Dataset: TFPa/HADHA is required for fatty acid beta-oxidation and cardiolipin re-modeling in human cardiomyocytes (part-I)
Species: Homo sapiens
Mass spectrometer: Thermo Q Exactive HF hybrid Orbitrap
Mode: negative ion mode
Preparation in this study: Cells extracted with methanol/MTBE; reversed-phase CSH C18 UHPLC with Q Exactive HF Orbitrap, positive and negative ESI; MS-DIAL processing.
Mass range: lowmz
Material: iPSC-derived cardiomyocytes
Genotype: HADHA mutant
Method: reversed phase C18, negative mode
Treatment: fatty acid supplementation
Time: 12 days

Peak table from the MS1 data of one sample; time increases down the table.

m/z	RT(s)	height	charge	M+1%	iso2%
171.102	87	3.5e5	-	-	-
100.932	88	1.2e6	-	-	-
106.040	88	5.6e5	-	-	-
229.160	88	1.8e5	-	-	-
136.891	88	1.7e5	-	-	-
253.217	88	1.5e5	-	-	-
134.893	88	5.5e5	-	-	-
580.363	89	1.2e6	1	33	6
301.160	89	1.0e6	1	24	-
566.347	89	3.5e5	1	29	-
212.086	90	7.8e5	-	-	-
478.294	90	1.1e6	1	27	3
112.984	90	2.1e5	-	-	-
568.362	91	7.2e5	1	38	8
538.352	91	3.8e5	1	27	-
212.135	91	2.4e5	-	-	-
554.346	91	1.9e5	1	42	-
212.021	91	5.2e5	-	-	-
106.040	92	5.3e5	-	-	-
116.971	92	1.8e5	-	-	-
133.040	92	1.4e5	-	-	-
100.932	93	1.3e6	-	-	-
136.891	93	1.7e5	-	-	-
212.048	93	1.4e5	-	-	-
116.927	93	1.0e6	-	-	-
339.233	93	4.0e5	-	-	-
518.287	93	2.7e5	1	30	-
106.040	94	5.1e5	-	-	-
494.242	94	1.6e5	-	-	-
118.040	94	4.9e5	-	-	-
540.367	95	1.4e5	1	25	-
212.084	95	7.4e5	-	-	-
506.289	95	3.4e5	1	31	-
116.927	97	1.0e6	-	-	-
119.946	97	3.6e5	-	-	-
116.971	97	1.9e5	-	-	-
556.305	98	7.0e5	1	34	-
132.019	98	5.3e5	-	-	-
358.296	98	2.5e5	1	39	-
214.080	99	5.1e5	-	-	-
